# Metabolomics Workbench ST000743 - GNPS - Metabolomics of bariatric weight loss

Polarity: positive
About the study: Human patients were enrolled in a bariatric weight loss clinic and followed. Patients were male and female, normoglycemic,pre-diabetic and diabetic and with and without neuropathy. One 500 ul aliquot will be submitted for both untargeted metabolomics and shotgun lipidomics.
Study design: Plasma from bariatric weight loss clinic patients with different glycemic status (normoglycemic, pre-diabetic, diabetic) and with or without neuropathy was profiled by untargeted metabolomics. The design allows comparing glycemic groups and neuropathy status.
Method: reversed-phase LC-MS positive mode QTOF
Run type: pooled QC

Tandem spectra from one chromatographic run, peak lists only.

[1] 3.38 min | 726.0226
73.068 <0.9>
88.113 <1.6>
89.063 <1.5>
133.088 <3.3>
177.114 <2.9>
221.145 <0.7>
265.179 <0.6>
341.335 <1.5>
591.368 <0.6>
666.151 <0.9>
695.544 <0.7>
717.514 <7.8>
723.705 <1.2>
726.025 <100.0>

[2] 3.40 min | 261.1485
98.974 <100.0>
99.982 <75.1>
140.001 <28.0>
158.998 <35.8>
159.031 <53.8>
160.000 <70.6>
177.135 <25.2>
200.020 <6.7>
200.065 <13.4>
201.058 <26.9>
220.058 <21.1>
244.190 <22.2>

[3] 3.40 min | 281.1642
149.023 <46.1>
150.026 <62.4>
151.028 <100.0>
206.091 <8.9>
207.092 <16.8>
281.166 <20.7>

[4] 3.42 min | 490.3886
83.088 <4.0>
100.112 <42.0>
217.107 <10.1>
313.275 <37.0>
391.282 <8.2>
432.358 <11.9>
455.335 <81.9>
473.344 <6.4>
490.387 <100.0>

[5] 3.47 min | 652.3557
88.113 <12.0>
227.196 <0.5>
261.109 <0.9>
301.149 <1.2>
541.021 <0.8>
592.349 <3.6>
592.390 <0.6>
611.384 <0.9>
616.183 <1.2>
621.175 <1.2>
635.374 <3.8>
635.532 <0.6>
652.356 <100.0>

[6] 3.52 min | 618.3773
88.113 <15.6>
338.244 <1.5>
339.337 <1.4>
340.339 <2.3>
441.323 <2.5>
455.335 <2.3>
531.268 <1.5>
558.423 <1.2>
559.176 <3.0>
562.275 <1.5>
583.416 <1.5>
601.505 <2.1>
609.925 <2.7>
618.384 <100.0>

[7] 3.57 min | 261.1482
54.990 <18.6>
98.976 <100.0>
99.981 <25.1>
140.003 <52.0>
158.994 <69.4>
159.032 <26.4>
160.006 <42.4>
160.037 <50.4>
202.927 <17.9>
208.175 <12.1>
261.150 <23.7>

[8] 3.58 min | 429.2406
59.061 <1.7>
88.112 <0.7>
137.094 <1.1>
165.091 <15.0>
205.127 <0.7>
362.306 <1.0>
362.323 <0.7>
380.330 <1.4>
380.356 <0.8>
394.376 <2.2>
412.343 <0.7>
429.242 <100.0>

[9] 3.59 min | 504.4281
59.063 <6.2>
149.025 <5.1>
164.083 <5.2>
391.283 <5.5>
428.365 <100.0>
446.377 <53.4>
469.348 <5.8>
504.426 <68.7>

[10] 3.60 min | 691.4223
301.143 <35.0>
413.268 <100.0>
691.419 <36.8>

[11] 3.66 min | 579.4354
301.142 <100.0>
543.475 <6.0>
561.486 <14.1>
579.441 <45.3>

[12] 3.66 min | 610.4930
279.237 <7.6>
281.247 <4.2>
295.229 <11.6>
297.245 <4.8>
301.143 <5.7>
311.294 <64.0>
355.083 <4.7>
557.490 <6.5>
575.460 <15.1>
575.502 <7.8>
593.435 <3.7>
593.468 <31.1>
593.498 <17.1>
610.497 <100.0>

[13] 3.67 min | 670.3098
541.163 <10.7>
597.222 <21.8>
653.286 <100.0>
670.311 <22.5>

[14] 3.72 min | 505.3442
59.062 <11.1>
89.060 <11.6>
133.086 <18.3>
177.112 <13.6>
221.139 <6.6>
265.165 <5.2>
341.343 <5.9>
362.223 <14.8>
370.735 <4.5>
392.288 <4.3>
488.368 <7.2>
496.878 <100.0>
503.304 <7.2>
505.342 <44.3>

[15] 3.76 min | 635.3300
59.062 <3.1>
163.110 <2.1>
219.173 <2.7>
241.196 <1.3>
271.206 <1.3>
361.095 <2.5>
467.136 <6.2>
523.203 <12.4>
573.176 <1.6>
575.310 <1.3>
579.266 <21.9>
599.456 <1.5>
618.423 <2.5>
635.331 <100.0>

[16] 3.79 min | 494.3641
102.129 <3.9>
103.088 <1.4>
104.071 <1.2>
322.345 <21.9>
340.360 <14.5>
420.328 <3.5>
459.360 <2.4>
476.214 <1.3>
476.230 <4.3>
476.266 <1.7>
476.348 <11.7>
476.420 <2.3>
477.415 <4.0>
494.360 <100.0>

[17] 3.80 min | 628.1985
207.032 <5.6>
223.064 <25.9>
267.000 <18.2>
281.053 <17.8>
297.084 <8.1>
341.018 <18.8>
355.071 <84.6>
371.102 <100.0>
429.090 <15.1>
445.122 <30.2>
593.161 <7.8>
611.168 <6.9>
628.197 <69.8>

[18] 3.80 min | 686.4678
149.023 <25.6>
167.032 <6.1>
205.084 <7.7>
279.159 <33.9>
391.284 <100.0>
686.472 <12.8>

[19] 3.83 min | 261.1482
67.055 <5.4>
98.976 <100.0>
99.980 <45.8>
139.999 <37.2>
141.003 <29.8>
159.003 <13.6>
159.021 <10.4>
159.032 <7.7>
159.995 <43.0>
160.036 <29.7>
200.061 <13.3>
201.068 <16.4>
201.117 <7.1>
244.180 <10.4>

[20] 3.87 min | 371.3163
59.061 <15.8>
101.061 <7.2>
111.042 <11.9>
129.054 <35.8>
147.066 <13.7>
241.180 <11.9>
250.964 <11.6>
259.187 <11.9>
266.999 <61.5>
268.978 <10.4>
281.050 <12.5>
354.344 <18.1>
355.071 <100.0>
371.320 <44.2>

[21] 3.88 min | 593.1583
221.087 <6.7>
267.004 <16.8>
281.054 <20.2>
355.071 <100.0>
400.983 <8.5>
413.265 <4.7>
415.026 <5.5>
576.465 <7.4>
593.156 <30.1>

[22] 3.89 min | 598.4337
405.374 <100.0>
429.377 <7.2>
527.482 <9.3>
545.387 <14.2>
545.499 <23.3>
563.504 <14.5>
581.401 <5.0>
581.517 <21.1>
598.438 <84.1>

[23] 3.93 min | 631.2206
223.065 <20.0>
355.075 <29.8>
356.073 <58.1>
357.070 <65.5>
358.070 <74.1>
371.104 <29.8>
372.102 <72.9>
373.101 <85.2>
374.101 <100.0>
432.089 <19.9>
447.121 <21.1>
448.123 <40.2>
596.157 <25.8>
614.170 <18.5>

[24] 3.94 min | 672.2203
59.062 <9.4>
184.071 <2.1>
381.238 <1.8>
393.297 <5.0>
394.305 <1.8>
394.323 <2.4>
475.030 <1.5>
547.014 <2.9>
577.071 <2.6>
595.137 <1.3>
609.904 <1.7>
613.411 <1.5>
614.202 <1.5>
672.230 <100.0>

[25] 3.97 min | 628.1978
207.032 <4.9>
223.064 <20.8>
266.999 <14.2>
281.051 <15.4>
297.082 <6.7>
341.019 <16.0>
355.070 <79.0>
371.101 <100.0>
429.089 <12.8>
445.121 <26.0>
593.160 <9.3>
611.169 <6.2>
628.196 <75.5>

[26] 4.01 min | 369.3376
85.066 <14.9>
109.101 <4.6>
133.099 <5.3>
147.114 <6.9>
149.130 <3.5>
266.980 <3.5>
267.266 <3.5>
267.279 <6.6>
283.261 <3.6>
285.292 <3.6>
301.150 <10.9>
324.324 <55.7>
327.081 <5.4>
369.342 <100.0>

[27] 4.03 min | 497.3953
59.062 <62.6>
104.110 <11.2>
184.073 <55.9>
185.077 <12.0>
377.137 <39.6>
413.266 <19.5>
414.269 <10.8>
415.274 <100.0>
444.392 <26.5>
453.253 <36.3>
462.418 <12.7>
479.343 <31.8>
479.388 <15.5>
480.400 <13.8>

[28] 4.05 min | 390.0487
129.053 <12.0>
130.064 <12.0>
149.023 <49.5>
150.028 <14.5>
279.151 <11.0>
311.291 <100.0>
349.061 <19.7>
349.314 <24.6>
355.073 <35.4>
355.248 <49.7>
355.277 <12.4>
373.291 <22.9>
373.324 <74.5>
373.340 <21.6>

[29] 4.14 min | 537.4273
59.062 <13.0>
442.128 <0.7>
477.331 <2.6>
519.437 <0.6>
519.480 <0.6>
535.669 <0.6>
537.428 <100.0>

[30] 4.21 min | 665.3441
119.084 <12.6>
133.064 <12.5>
235.149 <6.0>
237.164 <21.9>
279.126 <9.7>
411.183 <7.1>
429.197 <6.0>
441.195 <6.2>
531.270 <8.9>
545.259 <4.8>
603.436 <6.3>
605.425 <8.3>
605.458 <4.3>
665.350 <100.0>
